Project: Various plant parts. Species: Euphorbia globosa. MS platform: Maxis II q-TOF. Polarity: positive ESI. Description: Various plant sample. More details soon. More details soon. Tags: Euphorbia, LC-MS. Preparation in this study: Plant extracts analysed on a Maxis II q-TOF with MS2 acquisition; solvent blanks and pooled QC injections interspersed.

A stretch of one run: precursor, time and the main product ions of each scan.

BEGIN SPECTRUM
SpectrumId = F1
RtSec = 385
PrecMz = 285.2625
mass         I
110.0954     56
113.1319     76
138.0912     999
139.0966     109
156.1024     825
157.1011     56
229.0478     105
END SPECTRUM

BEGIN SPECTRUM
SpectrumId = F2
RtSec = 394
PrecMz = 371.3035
mass         I
136.1132     187
155.1057     189
164.1084     152
182.1176     999
183.1233     118
200.1287     984
201.1322     138
242.1397     253
312.2537     150
354.2631     93
END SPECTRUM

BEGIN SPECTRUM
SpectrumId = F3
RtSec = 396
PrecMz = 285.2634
mass         I
71.0842      47
138.0920     999
139.0936     91
156.1029     661
174.1097     40
229.0491     140
269.2143     57
END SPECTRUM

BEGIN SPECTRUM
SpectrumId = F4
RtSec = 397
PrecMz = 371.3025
mass         I
136.1114     212
155.1069     225
164.1091     235
182.1175     976
183.1195     98
200.1287     999
201.1299     104
242.1392     284
312.2536     190
354.2632     78
END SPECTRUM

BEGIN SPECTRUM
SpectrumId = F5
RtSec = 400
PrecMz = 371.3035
mass         I
136.1117     167
155.1051     177
164.1072     209
182.1179     981
183.1200     187
200.1282     999
201.1311     138
242.1387     287
312.2544     134
354.2609     84
END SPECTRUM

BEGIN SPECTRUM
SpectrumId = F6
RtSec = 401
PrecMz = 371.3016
mass         I
136.1108     164
155.1060     153
164.1065     249
182.1182     999
183.1209     110
200.1286     850
201.1320     121
242.1406     313
312.2546     139
354.2633     89
END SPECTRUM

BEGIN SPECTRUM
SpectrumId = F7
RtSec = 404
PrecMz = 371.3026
mass         I
136.1119     199
155.1061     213
164.1078     240
182.1176     999
183.1205     123
200.1279     937
201.1308     101
242.1413     307
312.2537     174
354.2617     64
END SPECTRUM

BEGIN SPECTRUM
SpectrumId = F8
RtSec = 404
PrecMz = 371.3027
mass         I
136.1116     150
155.1070     111
164.1075     218
182.1178     990
183.1207     136
200.1288     999
201.1314     102
242.1403     315
312.2546     112
354.2612     104
END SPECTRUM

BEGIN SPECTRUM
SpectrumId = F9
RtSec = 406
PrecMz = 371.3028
mass         I
136.1118     173
155.1075     188
164.1077     260
182.1183     999
183.1222     101
200.1284     998
201.1316     121
242.1398     312
312.2539     160
354.2631     91
END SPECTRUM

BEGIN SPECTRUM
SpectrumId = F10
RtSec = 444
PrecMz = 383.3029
mass         I
148.1127     54
167.1077     115
176.1064     189
194.1179     999
195.1195     117
212.1284     775
213.1312     107
254.1384     140
324.2522     120
381.3289     157
END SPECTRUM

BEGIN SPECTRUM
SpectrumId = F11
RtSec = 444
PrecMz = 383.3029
mass         I
167.1073     122
176.1074     259
194.1178     999
195.1197     121
212.1283     879
213.1309     117
254.1396     203
324.2552     146
366.2639     75
381.3285     158
END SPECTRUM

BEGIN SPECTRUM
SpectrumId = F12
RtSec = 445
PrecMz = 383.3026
mass         I
149.0968     63
167.1069     97
176.1075     196
194.1181     999
195.1213     105
212.1286     809
213.1306     83
254.1385     165
324.2515     148
381.3299     83
END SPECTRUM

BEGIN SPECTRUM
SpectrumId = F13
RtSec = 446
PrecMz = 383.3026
mass         I
167.1066     49
176.1065     229
194.1178     999
195.1219     128
212.1286     736
213.1282     104
254.1382     161
324.2537     146
366.2649     90
381.3269     71
END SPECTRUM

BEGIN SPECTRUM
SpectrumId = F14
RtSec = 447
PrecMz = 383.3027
mass         I
149.0947     79
167.1072     121
176.1068     216
194.1174     999
195.1209     142
212.1279     726
213.1335     103
254.1390     143
324.2528     184
381.3309     112
END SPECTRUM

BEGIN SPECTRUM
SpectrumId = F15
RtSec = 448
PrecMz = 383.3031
mass         I
148.1124     44
167.1076     153
176.1072     186
194.1179     999
195.1190     114
212.1295     839
213.1306     110
254.1414     177
324.2516     137
381.3323     158
END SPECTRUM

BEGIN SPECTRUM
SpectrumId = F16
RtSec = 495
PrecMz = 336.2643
mass         I
224.1292     999
225.1311     104
END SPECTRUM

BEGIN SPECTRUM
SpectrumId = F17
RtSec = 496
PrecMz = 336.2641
mass         I
224.1288     999
225.1307     141
END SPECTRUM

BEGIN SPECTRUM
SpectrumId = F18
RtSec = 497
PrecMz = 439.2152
mass         I
208.0982     46
239.1466     45
304.0622     68
306.0617     52
398.1753     83
399.1732     46
416.1865     999
417.1898     224
418.1830     317
437.1802     46
END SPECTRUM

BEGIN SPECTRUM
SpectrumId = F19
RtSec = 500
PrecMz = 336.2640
mass         I
224.1285     999
225.1291     92
END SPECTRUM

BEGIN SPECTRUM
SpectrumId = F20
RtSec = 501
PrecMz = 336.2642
mass         I
224.1279     999
225.1311     92
END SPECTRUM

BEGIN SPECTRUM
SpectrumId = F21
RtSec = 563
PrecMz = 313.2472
mass         I
99.0431      221
127.0396     999
128.0430     55
183.1016     188
201.1171     56
END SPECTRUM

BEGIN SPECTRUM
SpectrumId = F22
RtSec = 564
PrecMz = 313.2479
mass         I
99.0426      300
127.0392     999
127.0630     54
183.1013     314
201.1187     50
END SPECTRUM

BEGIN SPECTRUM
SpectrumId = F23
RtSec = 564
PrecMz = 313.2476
mass         I
99.0430      456
127.0394     999
128.0434     79
183.1019     418
201.1110     101
END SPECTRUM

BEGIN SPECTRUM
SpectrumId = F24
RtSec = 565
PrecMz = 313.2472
mass         I
99.0438      273
127.0392     999
128.0406     64
183.1012     307
201.1128     55
END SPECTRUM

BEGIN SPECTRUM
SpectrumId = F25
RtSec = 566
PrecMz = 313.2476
mass         I
99.0433      303
127.0389     999
128.0399     114
183.1007     310
201.1128     94
END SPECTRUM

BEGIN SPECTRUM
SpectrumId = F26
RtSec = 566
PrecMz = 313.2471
mass         I
99.0437      288
127.0391     999
128.0423     60
183.1025     216
201.1109     55
END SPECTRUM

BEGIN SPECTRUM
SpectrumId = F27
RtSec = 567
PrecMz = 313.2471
mass         I
81.0329      60
99.0438      410
127.0388     999
128.0425     91
183.1021     347
201.1136     69
END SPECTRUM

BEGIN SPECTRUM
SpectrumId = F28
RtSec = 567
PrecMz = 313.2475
mass         I
99.0435      318
127.0393     999
128.0435     58
183.1019     285
184.1054     52
201.1127     69
END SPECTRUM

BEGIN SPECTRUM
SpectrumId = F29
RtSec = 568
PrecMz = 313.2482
mass         I
99.0434      311
127.0389     999
128.0406     87
183.1013     372
201.1134     53
END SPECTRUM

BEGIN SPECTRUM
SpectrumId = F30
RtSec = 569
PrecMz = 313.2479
mass         I
99.0435      347
127.0388     999
128.0422     84
183.1014     220
201.1124     84
END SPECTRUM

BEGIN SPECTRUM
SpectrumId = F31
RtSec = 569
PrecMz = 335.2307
mass         I
125.0359     56
149.0228     999
149.1324     60
197.1284     54
223.1022     231
237.2321     54
277.2103     60
280.1605     60
312.8021     50
318.0873     67
END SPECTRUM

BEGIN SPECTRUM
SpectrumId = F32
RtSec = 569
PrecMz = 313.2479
mass         I
99.0435      318
127.0385     999
128.0433     48
183.1017     326
201.1132     48
END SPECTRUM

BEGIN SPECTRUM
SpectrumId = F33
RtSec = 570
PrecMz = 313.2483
mass         I
99.0434      322
127.0386     999
128.0420     56
183.1023     291
201.1122     62
END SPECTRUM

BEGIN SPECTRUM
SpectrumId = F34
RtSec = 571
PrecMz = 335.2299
mass         I
148.9333     41
149.0240     999
150.0305     76
167.0359     58
187.9628     41
205.0776     46
223.0949     211
272.9932     42
319.2690     92
321.2219     41
END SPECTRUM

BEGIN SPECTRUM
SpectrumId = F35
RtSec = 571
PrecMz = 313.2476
mass         I
99.0440      320
127.0390     999
128.0416     60
183.1029     223
201.1121     62
END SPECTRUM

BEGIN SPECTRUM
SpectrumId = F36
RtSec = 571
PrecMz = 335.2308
mass         I
80.9507      100
148.8533     52
149.0220     999
150.0329     90
152.1185     49
166.1533     50
223.0904     116
246.0632     46
294.0592     59
307.8084     49
END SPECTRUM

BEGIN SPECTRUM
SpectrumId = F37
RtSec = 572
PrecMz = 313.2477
mass         I
99.0433      310
127.0380     999
128.0426     97
183.1012     254
201.1110     45
END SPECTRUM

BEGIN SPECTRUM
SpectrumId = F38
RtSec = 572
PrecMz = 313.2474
mass         I
99.0437      309
127.0389     999
183.1016     298
184.1046     49
201.1139     64
END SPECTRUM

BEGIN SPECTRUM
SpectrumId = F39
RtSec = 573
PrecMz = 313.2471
mass         I
99.0433      296
127.0392     999
128.0426     81
183.1018     372
201.1140     66
END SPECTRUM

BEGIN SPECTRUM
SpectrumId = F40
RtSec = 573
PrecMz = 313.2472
mass         I
99.0433      247
127.0386     999
128.0417     95
183.1020     300
184.1032     41
201.1114     59
END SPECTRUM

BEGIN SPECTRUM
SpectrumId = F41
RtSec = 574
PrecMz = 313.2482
mass         I
99.0431      317
127.0386     999
128.0412     146
183.1011     306
184.1060     60
201.1136     73
END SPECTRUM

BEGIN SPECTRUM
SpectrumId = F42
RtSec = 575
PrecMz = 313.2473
mass         I
99.0430      324
127.0383     999
128.0433     72
183.1019     254
184.1039     61
201.1113     132
END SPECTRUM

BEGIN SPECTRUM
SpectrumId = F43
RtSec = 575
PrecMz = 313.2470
mass         I
99.0432      333
127.0387     999
128.0423     65
145.0554     88
183.1022     353
201.1152     59
END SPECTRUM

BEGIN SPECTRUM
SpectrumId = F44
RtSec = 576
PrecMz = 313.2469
mass         I
99.0408      227
127.0396     999
128.0399     84
183.1016     400
184.1076     42
201.1111     71
END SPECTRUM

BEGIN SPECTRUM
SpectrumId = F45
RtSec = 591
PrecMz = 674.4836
mass         I
267.1240     403
323.1842     680
433.1859     452
471.2351     160
489.2463     693
490.2538     152
527.3000     250
545.3096     999
546.3149     385
601.3757     162
END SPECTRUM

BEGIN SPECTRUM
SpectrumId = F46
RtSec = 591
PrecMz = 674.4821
mass         I
267.1226     289
323.1855     575
433.1836     431
471.2370     178
489.2498     625
490.2527     131
527.2968     252
545.3120     999
546.3138     355
601.3752     190
END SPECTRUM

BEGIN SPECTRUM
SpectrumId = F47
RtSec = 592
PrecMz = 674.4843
mass         I
267.1237     349
323.1852     722
433.1860     470
471.2374     228
489.2482     709
490.2543     189
527.3019     268
545.3090     999
546.3159     280
601.3748     196
END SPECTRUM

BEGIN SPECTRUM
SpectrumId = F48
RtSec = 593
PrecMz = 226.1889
mass         I
81.0700      114
95.0841      201
107.0853     186
131.0886     114
147.1214     105
149.1319     120
163.1489     305
173.1347     999
191.1442     338
209.1546     599
END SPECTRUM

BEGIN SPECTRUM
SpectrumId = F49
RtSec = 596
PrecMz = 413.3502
mass         I
136.1125     81
164.1059     96
210.1122     999
211.1165     145
228.1227     716
229.1255     88
266.1753     633
267.1795     157
284.1877     179
396.3098     180
END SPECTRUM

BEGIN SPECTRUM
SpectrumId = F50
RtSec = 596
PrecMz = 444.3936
mass         I
149.1310     381
173.1287     496
191.1830     442
208.1840     363
228.1940     650
244.1883     408
425.3842     632
426.3757     412
442.3729     999
444.3922     394
END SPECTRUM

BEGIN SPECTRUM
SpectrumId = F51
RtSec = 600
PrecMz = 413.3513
mass         I
136.1130     76
182.1178     101
210.1127     999
211.1180     143
228.1228     719
229.1268     73
266.1751     731
267.1771     156
284.1837     223
396.3113     244
END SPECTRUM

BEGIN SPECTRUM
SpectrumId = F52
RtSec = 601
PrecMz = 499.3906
mass         I
236.1294     383
252.1203     63
254.1387     477
255.1405     101
308.1882     50
310.2018     999
311.2033     198
422.3298     123
423.3241     42
482.3455     97
END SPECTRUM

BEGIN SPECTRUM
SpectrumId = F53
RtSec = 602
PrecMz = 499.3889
mass         I
190.1206     40
236.1285     459
252.1200     55
254.1385     456
255.1424     76
310.2009     999
311.2012     192
422.3279     123
423.3240     45
482.3415     54
END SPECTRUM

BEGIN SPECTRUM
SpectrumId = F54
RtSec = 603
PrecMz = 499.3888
mass         I
236.1275     445
237.1306     85
254.1399     441
255.1438     58
308.1869     54
310.2018     999
311.2080     239
366.2671     49
422.3240     165
482.3496     71
END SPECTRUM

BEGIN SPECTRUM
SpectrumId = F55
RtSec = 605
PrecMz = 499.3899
mass         I
236.1288     344
237.1315     66
254.1403     484
255.1412     81
310.2017     999
311.2034     171
366.2635     67
422.3280     156
423.3262     68
482.3443     72
END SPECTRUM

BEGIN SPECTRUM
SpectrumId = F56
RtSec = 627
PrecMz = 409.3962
mass         I
81.0701      251
95.0851      583
109.1002     416
123.1164     193
135.1165     198
137.1324     999
149.1316     371
191.1785     420
205.1940     277
219.2103     746
END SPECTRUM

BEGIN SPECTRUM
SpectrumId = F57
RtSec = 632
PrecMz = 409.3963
mass         I
95.0847      476
109.1014     430
123.1158     255
137.1326     999
149.1342     378
163.1460     340
191.1796     526
203.1827     267
219.2129     698
259.2419     273
END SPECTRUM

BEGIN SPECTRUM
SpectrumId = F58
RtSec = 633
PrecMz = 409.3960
mass         I
95.0863      421
109.0999     591
123.1152     295
137.1324     999
149.1316     298
163.1471     279
191.1773     259
205.1953     231
219.2103     367
259.2453     260
END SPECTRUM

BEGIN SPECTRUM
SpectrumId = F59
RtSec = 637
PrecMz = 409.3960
mass         I
95.0851      307
109.1007     468
137.1322     999
149.1318     316
189.1635     231
191.1790     320
205.1953     206
219.2113     318
229.1931     206
259.2394     203
END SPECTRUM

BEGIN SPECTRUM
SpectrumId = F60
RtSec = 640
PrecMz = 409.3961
mass         I
95.0847      291
109.1000     308
137.1327     999
138.1357     239
149.1319     409
163.1474     379
191.1792     444
205.1937     240
219.2118     453
259.2425     237
END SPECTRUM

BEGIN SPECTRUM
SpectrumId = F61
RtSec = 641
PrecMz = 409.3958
mass         I
81.0693      278
95.0851      289
109.1008     544
123.1169     269
137.1333     999
149.1319     423
191.1817     535
205.1956     395
217.1963     258
219.2106     515
END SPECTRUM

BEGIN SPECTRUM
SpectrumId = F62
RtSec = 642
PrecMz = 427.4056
mass         I
109.1002     447
135.1162     413
149.1325     542
163.1464     409
179.1418     362
191.1793     999
205.1948     517
219.2102     434
409.3813     595
425.3794     394
END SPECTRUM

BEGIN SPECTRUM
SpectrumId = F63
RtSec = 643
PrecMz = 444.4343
mass         I
109.1018     143
149.1315     136
163.1471     177
191.1808     525
205.1959     138
219.2105     392
409.3817     534
410.3829     209
427.3942     999
428.3976     301
END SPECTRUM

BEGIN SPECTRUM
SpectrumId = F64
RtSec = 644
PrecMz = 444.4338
mass         I
109.1008     109
149.1346     147
163.1481     124
191.1799     379
207.1738     155
219.2115     341
409.3830     434
410.3865     171
427.3932     999
428.3955     312
END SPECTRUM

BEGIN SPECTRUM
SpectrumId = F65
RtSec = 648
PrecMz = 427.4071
mass         I
95.0854      297
109.1009     291
135.1166     284
149.1333     463
163.1482     375
191.1799     999
205.1951     438
207.1749     314
219.2111     508
409.3819     811
END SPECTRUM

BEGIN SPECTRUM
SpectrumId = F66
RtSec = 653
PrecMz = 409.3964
mass         I
95.0849      518
109.1009     506
123.1160     304
137.1324     999
138.1374     219
149.1314     373
191.1808     351
205.1954     302
219.2120     772
259.2441     290
END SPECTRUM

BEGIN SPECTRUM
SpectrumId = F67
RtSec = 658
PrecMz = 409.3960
mass         I
95.0847      391
109.1001     381
121.1011     175
123.1155     227
137.1322     999
149.1330     337
163.1470     259
191.1784     311
205.1940     188
219.2097     436
END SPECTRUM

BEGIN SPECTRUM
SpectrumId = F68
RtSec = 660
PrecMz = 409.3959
mass         I
95.0843      467
109.1003     449
123.1165     258
137.1322     999
149.1324     275
163.1482     220
191.1792     487
203.1782     242
219.2115     446
259.2407     230
END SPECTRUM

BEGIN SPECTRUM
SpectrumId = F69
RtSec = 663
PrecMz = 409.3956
mass         I
95.0847      540
109.0996     463
123.1166     329
135.1168     248
137.1319     999
149.1311     313
163.1483     276
191.1793     338
205.1938     303
219.2106     540
END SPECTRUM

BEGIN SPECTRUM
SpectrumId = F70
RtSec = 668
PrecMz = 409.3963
mass         I
95.0846      353
109.1005     347
123.1155     348
137.1318     999
149.1320     296
163.1481     320
191.1802     293
205.1963     208
219.2123     470
259.2429     255
END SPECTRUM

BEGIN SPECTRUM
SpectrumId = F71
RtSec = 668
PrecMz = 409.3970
mass         I
95.0843      404
109.1001     527
121.1014     220
137.1316     999
149.1331     365
163.1480     289
177.1664     259
191.1804     469
205.1946     310
219.2117     437
END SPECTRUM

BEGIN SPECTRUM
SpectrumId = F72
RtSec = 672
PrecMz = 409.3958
mass         I
95.0853      279
109.1001     246
123.1158     239
137.1317     999
149.1319     232
163.1489     269
191.1810     380
203.1813     248
205.1935     193
219.2101     449
END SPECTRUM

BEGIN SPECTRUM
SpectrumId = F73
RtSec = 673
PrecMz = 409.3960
mass         I
95.0850      558
109.0995     447
123.1161     364
137.1324     999
149.1334     430
163.1479     243
191.1810     529
205.1954     291
219.2108     452
259.2411     260
END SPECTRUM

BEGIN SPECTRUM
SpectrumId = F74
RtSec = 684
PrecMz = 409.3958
mass         I
95.0842      318
109.1004     340
123.1166     265
135.1169     235
137.1328     999
149.1326     323
163.1476     299
191.1806     367
205.1960     290
219.2109     533
END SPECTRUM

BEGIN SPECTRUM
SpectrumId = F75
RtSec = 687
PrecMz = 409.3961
mass         I
95.0850      316
109.1007     512
123.1154     256
137.1315     999
149.1328     240
163.1482     302
191.1798     452
205.1934     282
219.2107     604
259.2412     212
END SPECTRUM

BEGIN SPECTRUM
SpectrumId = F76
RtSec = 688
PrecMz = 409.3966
mass         I
95.0851      422
109.1011     315
135.1160     217
137.1323     999
149.1324     305
163.1483     377
191.1794     424
203.1801     213
205.1961     300
219.2102     529
END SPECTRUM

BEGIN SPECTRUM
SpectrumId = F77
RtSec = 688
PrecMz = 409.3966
mass         I
95.0848      365
109.1009     263
123.1156     227
137.1322     999
149.1324     290
163.1477     322
191.1801     372
205.1948     255
219.2115     430
259.2413     209
END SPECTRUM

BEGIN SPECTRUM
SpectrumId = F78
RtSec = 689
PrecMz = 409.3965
mass         I
95.0849      451
109.1006     375
123.1176     190
137.1326     999
149.1312     276
163.1464     206
177.1625     185
191.1796     343
205.1949     269
219.2107     420
END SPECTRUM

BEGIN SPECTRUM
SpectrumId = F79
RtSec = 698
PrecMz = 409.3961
mass         I
95.0845      390
109.1003     555
123.1170     314
137.1324     999
149.1335     401
163.1498     355
191.1805     474
203.1804     253
205.1956     300
219.2104     651
END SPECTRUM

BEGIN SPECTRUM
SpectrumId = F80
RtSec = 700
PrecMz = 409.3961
mass         I
95.0848      373
109.1004     411
123.1159     264
137.1324     999
149.1322     409
163.1475     366
191.1801     403
205.1949     361
219.2095     602
259.2430     265
END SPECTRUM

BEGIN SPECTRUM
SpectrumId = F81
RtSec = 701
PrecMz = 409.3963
mass         I
95.0850      401
109.1014     354
121.1001     205
123.1168     312
137.1322     999
149.1325     324
163.1495     284
191.1790     356
205.1958     289
219.2105     534
END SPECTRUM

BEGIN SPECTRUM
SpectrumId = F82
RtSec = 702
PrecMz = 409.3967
mass         I
95.0852      393
109.1006     454
123.1166     259
137.1334     999
149.1323     431
163.1482     344
191.1810     395
205.1952     257
219.2119     556
259.2415     229
END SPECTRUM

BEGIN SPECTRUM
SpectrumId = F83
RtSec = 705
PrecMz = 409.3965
mass         I
95.0841      366
109.1005     528
121.0996     217
123.1164     300
137.1326     999
149.1317     369
163.1476     321
191.1796     609
205.1951     264
219.2111     548
END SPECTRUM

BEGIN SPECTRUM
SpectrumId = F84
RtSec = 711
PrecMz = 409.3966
mass         I
95.0844      518
109.1006     431
123.1162     313
137.1324     999
149.1325     349
163.1479     272
191.1795     391
205.1957     244
219.2106     635
231.2098     210
END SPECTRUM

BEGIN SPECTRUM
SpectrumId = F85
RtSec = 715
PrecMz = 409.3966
mass         I
95.0852      345
109.1002     424
123.1153     232
137.1323     999
149.1324     383
163.1487     340
191.1800     487
205.1954     265
219.2106     641
259.2411     194
END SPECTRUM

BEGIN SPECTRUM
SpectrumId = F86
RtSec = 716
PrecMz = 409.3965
mass         I
95.0845      404
109.1002     451
123.1156     290
137.1323     999
149.1322     336
163.1481     357
191.1797     434
203.1791     221
205.1953     253
219.2090     508
END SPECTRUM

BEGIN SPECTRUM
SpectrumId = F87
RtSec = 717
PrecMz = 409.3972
mass         I
95.0847      397
109.1005     478
123.1167     279
137.1323     999
149.1322     347
163.1477     304
191.1797     361
205.1959     273
219.2115     516
259.2428     229
END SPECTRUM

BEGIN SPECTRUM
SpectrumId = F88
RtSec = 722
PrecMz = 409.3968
mass         I
95.0849      298
109.1009     377
123.1164     207
137.1326     999
149.1325     307
163.1483     350
191.1799     420
203.1803     204
205.1938     239
219.2104     456
END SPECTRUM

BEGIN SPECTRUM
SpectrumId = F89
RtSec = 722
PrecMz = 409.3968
mass         I
95.0849      384
109.1005     438
123.1158     334
137.1328     999
149.1322     262
163.1480     390
191.1800     390
205.1947     283
219.2120     653
259.2433     246
END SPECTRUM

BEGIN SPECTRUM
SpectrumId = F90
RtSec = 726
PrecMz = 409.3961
mass         I
95.0846      412
109.1010     462
123.1157     271
137.1318     999
149.1327     329
163.1476     330
191.1805     435
205.1952     240
219.2111     525
259.2404     219
END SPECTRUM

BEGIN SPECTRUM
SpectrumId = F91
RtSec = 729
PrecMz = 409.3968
mass         I
95.0849      460
109.1001     432
123.1165     277
137.1326     999
149.1325     354
163.1480     324
191.1797     455
203.1793     181
205.1951     276
219.2110     517
END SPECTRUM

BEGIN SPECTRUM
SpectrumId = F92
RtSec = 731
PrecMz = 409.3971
mass         I
95.0846      408
109.1005     457
123.1169     302
137.1324     999
149.1323     392
163.1479     338
191.1798     470
205.1948     297
219.2108     627
259.2424     196
END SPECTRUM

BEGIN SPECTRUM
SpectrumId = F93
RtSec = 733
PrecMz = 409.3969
mass         I
95.0846      451
109.1005     507
123.1166     309
137.1326     999
149.1321     382
163.1485     339
191.1790     514
205.1953     320
219.2110     688
259.2413     247
END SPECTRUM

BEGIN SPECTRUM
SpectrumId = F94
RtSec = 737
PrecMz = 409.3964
mass         I
95.0852      438
109.1006     439
123.1164     301
135.1171     208
137.1323     999
149.1320     325
163.1476     291
191.1800     462
205.1955     282
219.2110     560
END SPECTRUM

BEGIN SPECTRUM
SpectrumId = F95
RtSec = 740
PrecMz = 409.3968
mass         I
95.0849      472
109.1012     479
123.1166     265
137.1325     999
149.1325     411
163.1483     312
191.1797     475
205.1954     318
219.2112     677
259.2439     243
END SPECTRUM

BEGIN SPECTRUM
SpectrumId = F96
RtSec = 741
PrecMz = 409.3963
mass         I
95.0855      333
109.1005     341
123.1156     242
137.1326     999
149.1323     340
163.1478     278
191.1792     434
203.1807     200
205.1948     238
219.2109     455
END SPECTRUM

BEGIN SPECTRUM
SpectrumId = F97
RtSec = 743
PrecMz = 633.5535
mass         I
83.0206      172
88.0759      236
137.1323     131
167.1065     116
191.1769     99
219.2090     96
409.3833     999
410.3863     180
571.4449     232
572.4581     133
END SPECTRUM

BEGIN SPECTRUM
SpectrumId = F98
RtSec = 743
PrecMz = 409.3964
mass         I
95.0853      420
109.1002     545
123.1162     268
135.1183     211
137.1322     999
149.1324     359
163.1472     287
191.1806     451
205.1962     302
219.2117     620
END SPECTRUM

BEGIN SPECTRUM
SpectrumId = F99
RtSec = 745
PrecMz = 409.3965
mass         I
95.0853      438
109.1010     583
123.1167     247
135.1181     230
137.1326     999
149.1324     373
163.1481     421
191.1801     477
205.1960     356
219.2109     701
END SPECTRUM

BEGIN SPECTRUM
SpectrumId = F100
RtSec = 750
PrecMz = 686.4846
mass         I
219.1754     76
279.1230     347
280.1261     60
335.1839     72
445.1858     999
446.1909     262
501.2479     421
502.2489     181
557.3105     221
558.3143     64
END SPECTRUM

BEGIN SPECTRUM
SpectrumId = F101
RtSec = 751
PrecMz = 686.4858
mass         I
219.1749     64
279.1225     350
280.1274     50
335.1870     95
445.1852     999
446.1884     278
501.2492     431
502.2505     145
557.3091     263
558.3159     73
END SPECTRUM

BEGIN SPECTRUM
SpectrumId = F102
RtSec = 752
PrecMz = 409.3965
mass         I
95.0844      403
109.1000     414
123.1168     269
137.1320     999
149.1319     382
163.1480     376
191.1800     475
203.1798     215
205.1960     275
219.2108     665
END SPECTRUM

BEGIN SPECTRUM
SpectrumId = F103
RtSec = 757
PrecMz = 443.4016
mass         I
109.1012     218
123.1174     265
149.1324     146
151.1113     999
152.1141     154
175.1474     139
193.1578     165
423.3604     196
425.3759     336
441.3670     235
END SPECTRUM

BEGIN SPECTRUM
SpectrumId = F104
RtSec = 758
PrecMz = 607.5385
mass         I
95.0883      72
109.0974     57
123.1137     50
137.1325     213
163.1524     51
175.1460     60
205.1924     69
259.2416     81
409.3821     999
410.3832     155
END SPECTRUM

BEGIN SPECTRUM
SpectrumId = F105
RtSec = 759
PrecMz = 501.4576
mass         I
165.0886     198
241.1078     999
423.3680     167
425.3705     210
443.3959     183
465.3731     740
465.4271     150
466.3713     177
483.3745     131
485.3601     227
END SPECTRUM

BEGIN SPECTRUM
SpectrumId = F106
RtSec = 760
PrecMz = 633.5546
mass         I
83.0208      231
88.0765      123
137.1353     98
167.1040     86
191.1805     131
409.3818     999
409.4256     101
410.3931     121
571.4500     165
572.4536     100
END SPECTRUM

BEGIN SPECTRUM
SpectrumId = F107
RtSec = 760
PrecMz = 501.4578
mass         I
223.0877     184
239.0940     215
241.1069     400
423.3662     387
441.3774     236
461.3335     213
465.3677     999
465.4260     200
466.3704     385
483.3671     251
END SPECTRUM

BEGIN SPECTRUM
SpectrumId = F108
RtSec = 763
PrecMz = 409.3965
mass         I
95.0847      472
109.1014     605
123.1163     385
137.1324     999
149.1322     360
163.1479     316
191.1800     600
205.1957     342
219.2111     767
259.2425     258
END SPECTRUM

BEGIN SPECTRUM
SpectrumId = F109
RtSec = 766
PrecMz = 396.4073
mass         I
142.1230     71
303.3045     81
321.3144     170
338.3435     999
339.3449     131
END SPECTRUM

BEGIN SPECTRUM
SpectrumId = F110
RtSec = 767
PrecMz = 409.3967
mass         I
95.0846      449
109.1003     560
123.1165     337
137.1319     999
149.1325     447
163.1486     400
191.1794     577
205.1957     330
219.2106     655
259.2427     266
END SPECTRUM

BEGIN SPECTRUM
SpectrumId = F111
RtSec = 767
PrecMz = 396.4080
mass         I
303.3033     43
321.3160     161
338.3416     999
339.3443     134
END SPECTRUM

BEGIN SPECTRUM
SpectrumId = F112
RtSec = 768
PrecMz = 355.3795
mass         I
83.0854      45
97.1001      58
135.1163     42
303.3050     102
321.3156     226
322.3193     63
338.3420     999
339.3453     280
END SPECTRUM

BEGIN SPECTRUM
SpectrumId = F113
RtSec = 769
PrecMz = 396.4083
mass         I
303.3051     58
321.3154     166
338.3420     999
339.3448     157
END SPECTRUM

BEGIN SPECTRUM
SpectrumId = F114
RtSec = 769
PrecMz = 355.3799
mass         I
97.1008      61
111.1162     41
135.1175     48
303.3039     110
321.3155     245
322.3191     54
338.3426     999
339.3447     294
END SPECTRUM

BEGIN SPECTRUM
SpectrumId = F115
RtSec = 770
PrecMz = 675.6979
mass         I
303.3056     42
321.3153     129
338.3432     999
339.3454     246
END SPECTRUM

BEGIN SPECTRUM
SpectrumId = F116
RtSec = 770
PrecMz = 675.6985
mass         I
321.3157     120
338.3434     999
339.3456     226
END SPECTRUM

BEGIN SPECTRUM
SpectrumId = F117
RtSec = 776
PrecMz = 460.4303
mass         I
177.1634     224
189.1640     121
203.1798     251
205.1964     120
407.3676     452
408.3715     139
425.3794     999
426.3809     347
443.3878     565
444.3914     228
END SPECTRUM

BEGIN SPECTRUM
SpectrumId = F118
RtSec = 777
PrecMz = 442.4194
mass         I
177.1640     411
189.1638     184
191.1794     156
203.1810     282
217.1968     97
231.2127     99
407.3678     771
408.3720     268
425.3777     999
426.3798     319
END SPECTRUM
